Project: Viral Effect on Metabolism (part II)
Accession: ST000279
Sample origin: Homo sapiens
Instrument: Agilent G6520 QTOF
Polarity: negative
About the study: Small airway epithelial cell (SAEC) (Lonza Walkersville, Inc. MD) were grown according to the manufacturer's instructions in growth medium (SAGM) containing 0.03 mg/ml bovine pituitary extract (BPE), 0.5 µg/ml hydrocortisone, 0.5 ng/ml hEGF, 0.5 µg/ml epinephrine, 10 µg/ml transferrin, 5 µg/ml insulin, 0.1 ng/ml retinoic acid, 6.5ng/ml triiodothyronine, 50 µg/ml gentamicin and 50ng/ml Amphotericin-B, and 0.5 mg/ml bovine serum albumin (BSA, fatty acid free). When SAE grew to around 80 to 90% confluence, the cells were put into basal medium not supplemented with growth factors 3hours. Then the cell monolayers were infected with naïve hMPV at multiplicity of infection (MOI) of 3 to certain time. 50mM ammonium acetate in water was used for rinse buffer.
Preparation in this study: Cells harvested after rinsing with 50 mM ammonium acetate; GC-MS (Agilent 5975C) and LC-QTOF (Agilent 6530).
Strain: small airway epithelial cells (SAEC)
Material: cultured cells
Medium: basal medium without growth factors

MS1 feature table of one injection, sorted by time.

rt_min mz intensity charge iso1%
16.75 252.922 1.5e3 - -
16.82 221.032 1.6e3 - -
16.84 225.075 1.6e3 - -
16.85 649.099 4.8e3 1 27
16.85 317.059 3.3e3 - -
16.85 671.081 2.9e3 1 26
16.85 181.006 2.5e3 - -
16.87 318.149 1.8e3 - -
16.89 655.109 3.0e3 1 27
16.89 230.994 2.0e3 - -
16.89 339.037 1.8e3 - -
16.89 114.927 1.6e3 - -
16.90 477.327 1.8e3 - -
16.92 273.241 2.0e3 - -
16.94 301.236 2.0e3 - -
16.95 287.230 1.8e3 - -
16.95 225.078 1.7e3 - -
16.97 609.362 1.6e3 - -
16.97 495.278 1.6e3 - -
16.99 445.289 1.9e3 - -
16.99 195.034 1.6e3 - -
16.99 321.206 1.6e3 - -
17.00 249.022 3.9e3 - -
17.00 267.149 1.6e3 - -
17.02 423.275 2.0e3 - -
17.02 583.347 1.8e3 - -
17.02 188.978 1.7e3 - -
17.02 417.267 1.7e3 - -
17.04 404.234 1.7e3 - -
17.07 384.032 2.5e3 - -
17.07 514.297 1.6e3 - -
17.07 499.279 1.6e3 - -
17.09 419.269 1.6e3 - -
17.12 120.034 2.0e3 - -
17.12 415.279 1.7e3 - -
17.12 409.277 1.6e3 - -
17.12 600.378 1.5e3 - -
17.15 234.924 1.6e3 - -
17.17 291.102 2.1e3 - -
17.19 116.930 3.0e3 - -
